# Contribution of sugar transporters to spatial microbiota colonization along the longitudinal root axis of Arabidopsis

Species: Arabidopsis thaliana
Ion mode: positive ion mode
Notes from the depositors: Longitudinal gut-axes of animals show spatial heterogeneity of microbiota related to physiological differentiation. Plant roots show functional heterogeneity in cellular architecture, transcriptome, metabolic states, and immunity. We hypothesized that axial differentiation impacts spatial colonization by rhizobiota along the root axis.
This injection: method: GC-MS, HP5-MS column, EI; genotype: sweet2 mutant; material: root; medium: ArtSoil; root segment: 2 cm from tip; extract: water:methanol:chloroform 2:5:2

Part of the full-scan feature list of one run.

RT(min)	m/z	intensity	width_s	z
13.26	128.1	6.2e4	2	-
13.26	129.0	5.9e4	2	-
13.26	189.1	5.3e4	2	-
13.26	216.1	4.8e4	1	-
13.26	149.0	4.3e4	3	1
13.26	133.0	3.5e4	2	-
13.26	117.0	3.4e4	2	1
13.26	219.1	2.7e4	2	1
13.26	344.2	2.5e4	1	-
13.26	191.1	2.3e4	2	1
13.26	277.1	2.0e4	2	-
13.26	243.1	2.0e4	2	-
13.26	130.0	1.8e4	2	-
13.26	211.1	1.7e4	1	-
13.26	127.0	2.0e4	205	-
13.26	332.1	1.8e4	2	1
13.27	186.1	4.0e4	2	1
13.42	117.0	2.5e4	2	1
13.51	243.1	2.3e4	2	-
13.51	171.1	2.1e4	2	1
13.52	217.1	5.6e4	2	-
13.52	205.1	5.3e4	2	1
13.52	333.1	3.2e4	2	1
13.52	292.1	2.9e4	2	-
13.52	103.1	2.3e4	3	1
13.52	394.2	1.7e4	2	-
13.53	299.1	6.0e4	2	1
13.53	357.1	5.9e4	1	1
13.53	315.1	1.8e4	2	1
13.56	156.1	6.6e5	2	1
13.56	155.1	2.8e5	2	-
13.56	73.1	2.8e5	2	-
13.56	245.1	2.2e5	2	1
13.56	203.1	8.5e4	2	-
13.56	131.0	5.9e4	2	-
13.56	128.1	5.3e4	2	-
13.56	74.1	3.6e4	2	-
13.56	145.1	3.3e4	2	-
13.56	126.0	2.8e4	2	-
13.56	100.1	2.5e4	2	-
